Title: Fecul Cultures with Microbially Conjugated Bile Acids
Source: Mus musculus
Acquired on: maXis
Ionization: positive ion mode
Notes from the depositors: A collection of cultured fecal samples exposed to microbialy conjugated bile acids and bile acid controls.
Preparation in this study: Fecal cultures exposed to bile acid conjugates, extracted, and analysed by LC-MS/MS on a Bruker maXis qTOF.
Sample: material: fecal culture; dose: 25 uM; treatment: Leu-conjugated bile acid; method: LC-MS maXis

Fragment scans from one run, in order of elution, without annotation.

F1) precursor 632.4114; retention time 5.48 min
-----
- 623.4423 | 3
- 614.8796 | 3
- 465.2520 | 7
- 447.2375 | 5
- 431.2793 | 4
- 428.2594 | 3
- 419.2560 | 4
- 374.2774 | 12
- 373.2690 | 37
- 361.2218 | 3
- 356.2640 | 18
- 355.2599 | 100
- 355.2155 | 3
- 337.2572 | 3
- 237.1089 | 4
- 227.1397 | 4
- 223.0879 | 7
- 109.0622 | 3
-----

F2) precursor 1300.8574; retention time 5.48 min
-----
- 898.5286 | 3
- 897.5234 | 14
- 894.5867 | 2
- 892.5560 | 6
- 841.5674 | 12
- 840.5654 | 45
- 839.5637 | 100
- 835.6092 | 2
- 489.2291 | 7
- 431.2731 | 12
-----

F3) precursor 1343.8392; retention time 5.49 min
-----
- 938.5576 | 2
- 937.5404 | 4
- 841.5648 | 14
- 840.5701 | 51
- 839.5678 | 100
- 431.2785 | 8
-----

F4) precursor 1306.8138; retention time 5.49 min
-----
- 901.5129 | 8
- 900.5212 | 14
- 899.5194 | 45
- 898.5253 | 50
- 897.5227 | 100
- 897.4330 | 3
- 894.5779 | 2
- 862.5472 | 5
- 861.5362 | 9
- 843.5698 | 3
- 842.5767 | 6
- 841.5707 | 18
- 840.5667 | 25
- 839.5625 | 21
- 491.2297 | 17
- 490.2379 | 16
- 489.2325 | 53
- 431.2824 | 8
-----

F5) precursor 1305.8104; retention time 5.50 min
-----
- 901.5267 | 4
- 900.5293 | 8
- 899.5279 | 49
- 898.5297 | 52
- 897.5264 | 100
- 862.5734 | 4
- 861.5648 | 8
- 842.5717 | 6
- 841.5741 | 28
- 840.5708 | 51
- 839.5638 | 41
- 492.2392 | 6
- 491.2321 | 21
- 490.2391 | 16
- 489.2352 | 63
- 484.3306 | 3
- 432.2763 | 6
- 431.2802 | 11
-----

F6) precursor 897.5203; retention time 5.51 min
-----
- 897.5107 | 8
- 841.5850 | 6
- 840.5527 | 10
- 493.2256 | 6
- 492.2367 | 16
- 491.2341 | 42
- 490.2341 | 23
- 489.2339 | 100
- 487.2056 | 10
- 453.2547 | 7
- 433.2924 | 7
- 432.2757 | 13
- 431.2732 | 19
- 373.2742 | 6
- 301.1476 | 4
- 179.0614 | 9
- 126.0570 | 5
- 122.0678 | 5
-----

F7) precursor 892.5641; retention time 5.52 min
-----
- 861.5276 | 4
- 841.5435 | 6
- 840.5677 | 9
- 839.5566 | 28
- 489.2329 | 6
- 487.2121 | 5
- 486.2512 | 4
- 485.3083 | 5
- 484.3195 | 6
- 483.2672 | 5
- 449.2715 | 5
- 432.2754 | 31
- 431.2725 | 100
- 429.2681 | 5
- 355.2696 | 5
- 341.1681 | 5
- 255.1165 | 5
- 177.0843 | 5
-----

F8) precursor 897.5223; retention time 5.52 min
-----
- 897.5110 | 8
- 841.5540 | 4
- 823.2415 | 4
- 749.1069 | 4
- 492.2350 | 11
- 491.2309 | 29
- 490.2408 | 25
- 489.2352 | 100
- 468.2433 | 5
- 454.2735 | 4
- 453.2502 | 4
- 432.2782 | 19
- 431.2687 | 19
- 351.1338 | 4
- 307.1568 | 4
- 264.1398 | 4
- 247.0589 | 4
- 195.1390 | 5
-----

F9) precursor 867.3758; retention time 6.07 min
-----
- 477.2219 | 5
- 455.1791 | 12
- 454.1715 | 20
- 453.3236 | 7
- 453.1627 | 100
- 439.1908 | 6
- 437.1887 | 23
- 415.2116 | 9
- 381.1586 | 6
- 343.1026 | 6
- 323.1598 | 5
- 253.1172 | 6
- 240.0205 | 5
- 229.1481 | 6
- 222.1382 | 5
- 211.0951 | 6
- 193.0782 | 8
- 135.0792 | 6
-----

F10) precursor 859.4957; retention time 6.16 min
-----
- 845.6089 | 3
- 503.2524 | 4
- 441.3412 | 7
- 440.3309 | 26
- 439.2008 | 5
- 438.1917 | 22
- 437.1902 | 97
- 423.3142 | 8
- 406.3022 | 4
- 405.2968 | 19
- 388.2939 | 14
- 387.2865 | 100
- 370.2803 | 11
- 369.3291 | 3
- 369.2758 | 36
- 337.2499 | 7
- 273.1713 | 3
- 119.0854 | 3
-----

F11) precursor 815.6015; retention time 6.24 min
-----
- 423.1869 | 2
- 406.2970 | 2
- 405.2957 | 6
- 388.2896 | 18
- 387.2868 | 84
- 371.2827 | 4
- 370.2799 | 32
- 369.2753 | 100
- 358.2825 | 7
- 357.2733 | 10
- 338.2610 | 3
- 337.2501 | 9
- 319.2456 | 2
-----

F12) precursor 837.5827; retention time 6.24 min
-----
- 664.0464 | 2
- 463.2934 | 5
- 447.2995 | 5
- 447.2307 | 3
- 446.2932 | 30
- 445.2893 | 100
- 416.2767 | 3
- 415.2825 | 4
- 389.2958 | 4
- 388.2906 | 10
- 387.2841 | 6
- 370.2811 | 8
- 369.2768 | 4
- 357.2747 | 5
- 139.0783 | 2
- 135.0779 | 3
- 109.0641 | 2
-----

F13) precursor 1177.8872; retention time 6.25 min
-----
- 788.6022 | 2
- 787.5988 | 16
- 786.5968 | 64
- 785.5933 | 100
- 768.5846 | 7
- 767.5822 | 12
- 393.2978 | 7
- 376.2906 | 13
- 375.2868 | 48
- 359.2821 | 3
- 358.2794 | 26
- 357.2761 | 100
- 339.2658 | 3
-----

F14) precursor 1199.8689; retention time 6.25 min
-----
- 809.5778 | 12
- 808.5757 | 45
- 807.5729 | 82
- 434.2950 | 4
- 433.2892 | 16
- 417.2867 | 4
- 416.2835 | 26
- 415.2794 | 100
-----

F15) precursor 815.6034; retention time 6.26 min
-----
- 425.1743 | 5
- 424.3371 | 4
- 423.1919 | 6
- 405.2926 | 12
- 389.2833 | 8
- 388.2935 | 15
- 387.2875 | 72
- 371.2750 | 4
- 370.2762 | 17
- 369.2753 | 100
- 358.2792 | 17
- 357.2751 | 26
- 339.2625 | 4
- 337.2434 | 11
- 259.1631 | 5
- 193.0807 | 5
- 179.0945 | 4
- 137.0553 | 4
-----

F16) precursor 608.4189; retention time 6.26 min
-----
- 608.4258 | 8
- 467.2707 | 6
- 449.2595 | 8
- 431.2456 | 13
- 403.2623 | 8
- 359.2809 | 8
- 358.2812 | 26
- 357.2763 | 100
- 339.2657 | 8
- 261.1758 | 4
- 221.1558 | 5
- 219.0988 | 4
- 216.1655 | 4
- 213.1804 | 3
- 195.1370 | 4
- 189.1628 | 4
- 165.0490 | 3
- 135.1143 | 4
-----

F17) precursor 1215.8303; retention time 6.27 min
-----
- 826.5436 | 7
- 825.5347 | 13
- 824.5397 | 51
- 824.4318 | 2
- 823.5357 | 100
- 823.4396 | 3
- 449.2372 | 2
- 434.2553 | 2
- 433.2519 | 7
- 432.2525 | 11
- 431.2519 | 38
-----

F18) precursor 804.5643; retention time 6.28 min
-----
- 608.9185 | 2
- 608.4123 | 4
- 434.2918 | 3
- 433.2865 | 17
- 416.2817 | 13
- 415.2776 | 100
- 411.3234 | 2
- 410.3191 | 5
- 375.2794 | 4
- 358.2809 | 3
- 357.2760 | 9
-----

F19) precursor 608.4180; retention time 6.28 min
-----
- 467.2634 | 7
- 450.2438 | 5
- 449.2565 | 8
- 412.7653 | 6
- 412.2606 | 9
- 359.2780 | 4
- 358.2789 | 31
- 357.2737 | 100
- 353.1515 | 3
- 339.2696 | 8
- 339.1812 | 3
- 338.1072 | 5
- 321.2659 | 6
- 215.1686 | 3
- 213.0720 | 4
- 140.0796 | 3
- 113.0552 | 3
- 101.0588 | 4
-----

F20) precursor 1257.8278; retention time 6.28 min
-----
- 868.5359 | 2
- 867.5312 | 7
- 866.5349 | 11
- 865.5213 | 23
- 829.5572 | 4
- 808.5881 | 3
- 807.5531 | 2
- 476.2382 | 6
- 475.2395 | 35
- 474.2417 | 31
- 473.2403 | 100
- 415.2778 | 3
- 357.2849 | 2
-----

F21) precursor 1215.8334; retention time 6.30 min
-----
- 827.5426 | 2
- 825.5423 | 15
- 824.5399 | 39
- 823.5375 | 100
- 433.2479 | 3
- 432.2540 | 9
- 431.2506 | 27
-----

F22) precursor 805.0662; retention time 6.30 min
-----
- 608.9243 | 3
- 608.4161 | 3
- 434.2931 | 3
- 433.2904 | 15
- 416.2824 | 17
- 415.2781 | 100
- 413.2641 | 7
- 410.3257 | 5
- 375.2848 | 3
- 357.2751 | 7
-----

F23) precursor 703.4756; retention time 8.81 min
-----
- 703.4755 | 96
- 564.5055 | 2
- 563.5102 | 3
- 441.2022 | 3
- 392.2505 | 2
- 391.2444 | 11
- 371.1714 | 2
- 336.2196 | 2
- 335.2189 | 19
- 185.0758 | 8
- 184.0721 | 100
- 123.0402 | 5
-----

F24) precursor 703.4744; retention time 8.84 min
-----
- 703.4777 | 100
- 392.2467 | 2
- 391.2458 | 7
- 336.2202 | 3
- 335.2184 | 20
- 311.1479 | 2
- 237.1048 | 2
- 185.0795 | 3
- 184.0727 | 68
- 181.0811 | 2
- 137.0575 | 2
- 123.0431 | 2
-----

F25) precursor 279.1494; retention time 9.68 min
-----
- 231.1217 | 5
- 191.0742 | 7
- 178.0660 | 6
- 167.0456 | 5
- 167.0194 | 14
- 151.0330 | 6
- 150.0246 | 23
- 149.0211 | 100
- 143.0802 | 5
- 121.0217 | 13
- 111.0820 | 5
-----

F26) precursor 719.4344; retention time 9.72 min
-----
- 717.4435 | 7
- 330.1546 | 12
- 329.1562 | 100
- 327.1780 | 14
- 327.1387 | 24
- 326.1673 | 11
- 325.1592 | 7
- 255.1236 | 7
- 253.1039 | 6
- 249.1493 | 8
- 209.0649 | 7
- 197.0773 | 14
- 193.0855 | 6
- 184.0707 | 54
- 183.0631 | 10
- 181.0789 | 9
- 179.0640 | 10
- 137.0537 | 9
-----

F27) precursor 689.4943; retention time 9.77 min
-----
- 689.4882 | 100
- 552.5306 | 9
- 413.2624 | 9
- 407.1700 | 7
- 391.2363 | 7
- 385.1710 | 7
- 341.1503 | 7
- 335.2132 | 11
- 329.1580 | 10
- 299.1110 | 8
- 297.1685 | 10
- 297.1273 | 24
- 296.1196 | 8
- 295.1164 | 7
- 263.1208 | 7
- 209.0719 | 8
- 195.0984 | 12
- 164.0820 | 7
-----

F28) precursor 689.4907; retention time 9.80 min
-----
- 689.4958 | 100
- 391.2487 | 12
- 387.1890 | 9
- 382.1844 | 8
- 377.2545 | 7
- 335.2104 | 19
- 297.1255 | 12
- 295.1153 | 10
- 277.1361 | 8
- 255.1200 | 9
- 251.1345 | 7
- 209.0816 | 11
- 197.0692 | 8
- 195.0955 | 22
- 193.0792 | 10
- 181.0806 | 35
- 179.0631 | 11
- 123.0368 | 13
-----

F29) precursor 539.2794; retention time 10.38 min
-----
- 309.1605 | 7
- 300.3096 | 6
- 299.3085 | 15
- 295.1570 | 8
- 283.2824 | 17
- 282.2789 | 100
- 281.2893 | 19
- 281.1332 | 6
- 249.1167 | 6
- 238.1081 | 6
- 237.1088 | 11
- 223.0922 | 15
- 209.0670 | 11
- 193.0813 | 6
- 181.0827 | 20
- 163.0724 | 6
- 123.0399 | 11
- 119.0811 | 6
-----

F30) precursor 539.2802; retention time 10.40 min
-----
- 311.1474 | 10
- 299.3071 | 10
- 295.1893 | 7
- 283.2807 | 28
- 282.2769 | 100
- 281.2925 | 23
- 267.1201 | 11
- 237.1023 | 8
- 220.1903 | 8
- 209.0809 | 8
- 195.0963 | 8
- 193.0797 | 8
- 181.0841 | 18
- 179.0674 | 8
- 137.0563 | 8
- 123.0389 | 9
- 121.0584 | 8
- 105.0685 | 8
-----

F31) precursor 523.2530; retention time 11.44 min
-----
- 279.1186 | 32
- 267.1120 | 23
- 265.1013 | 34
- 253.1022 | 23
- 251.1229 | 22
- 237.1062 | 42
- 235.1270 | 32
- 223.0904 | 30
- 221.1112 | 28
- 209.0760 | 36
- 195.0962 | 24
- 193.0815 | 37
- 181.0821 | 38
- 177.0867 | 28
- 165.0497 | 24
- 163.0718 | 23
- 137.0549 | 27
- 123.0392 | 100
-----

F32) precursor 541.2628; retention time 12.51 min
-----
- 323.1948 | 7
- 297.1602 | 7
- 297.1269 | 7
- 283.2784 | 7
- 283.1095 | 13
- 282.2720 | 22
- 281.1348 | 11
- 267.1155 | 9
- 265.2705 | 12
- 264.2661 | 100
- 253.1344 | 9
- 252.2695 | 14
- 209.0753 | 13
- 197.0769 | 8
- 195.0942 | 9
- 193.0811 | 12
- 137.0593 | 11
- 123.0359 | 10
-----

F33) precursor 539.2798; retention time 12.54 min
-----
- 295.1484 | 11
- 293.1387 | 7
- 282.2769 | 11
- 267.1180 | 7
- 265.2663 | 18
- 264.2669 | 100
- 252.2646 | 24
- 237.1100 | 7
- 223.1293 | 7
- 223.0900 | 6
- 209.0735 | 6
- 197.0746 | 10
- 193.0833 | 11
- 181.0802 | 7
- 179.0652 | 6
- 139.0395 | 7
- 137.0543 | 8
- 123.0373 | 7
-----

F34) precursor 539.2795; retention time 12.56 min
-----
- 409.2191 | 6
- 295.1550 | 9
- 293.1711 | 8
- 293.1308 | 9
- 282.2774 | 21
- 277.1346 | 7
- 267.1222 | 8
- 265.2672 | 15
- 264.2664 | 100
- 264.1310 | 8
- 252.2672 | 14
- 251.1267 | 10
- 237.1037 | 9
- 193.0792 | 8
- 179.0701 | 7
- 157.0875 | 6
- 123.0393 | 25
- 121.0585 | 7
-----

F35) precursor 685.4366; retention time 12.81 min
-----
- 685.4340 | 100
- 367.2036 | 6
- 357.1545 | 7
- 349.1588 | 5
- 337.1662 | 6
- 329.1555 | 9
- 279.1450 | 5
- 251.1266 | 6
- 239.1222 | 6
- 237.1127 | 6
- 211.0922 | 6
- 197.0757 | 5
- 195.0969 | 7
- 181.0840 | 7
- 165.0484 | 5
- 151.0731 | 8
- 137.0547 | 8
- 123.0418 | 15
-----

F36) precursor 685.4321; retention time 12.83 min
-----
- 685.4304 | 100
- 385.1877 | 5
- 369.1543 | 4
- 365.2026 | 4
- 351.2085 | 4
- 339.1789 | 4
- 311.1439 | 5
- 295.1490 | 4
- 255.1173 | 8
- 253.1368 | 6
- 251.1200 | 4
- 209.0767 | 4
- 207.0926 | 6
- 197.0767 | 4
- 195.0954 | 9
- 181.0818 | 8
- 137.0553 | 11
- 123.0415 | 6
-----

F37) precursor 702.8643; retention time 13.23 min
-----
- 640.9756 | 3
- 566.8852 | 4
- 563.5074 | 10
- 558.1953 | 3
- 498.9144 | 5
- 430.9102 | 8
- 362.9222 | 17
- 351.1944 | 3
- 297.1199 | 3
- 280.8849 | 3
- 247.0513 | 3
- 227.9522 | 3
- 226.9510 | 100
- 200.9521 | 3
- 184.0675 | 8
- 158.9629 | 18
- 124.0838 | 3
- 110.1032 | 3
-----
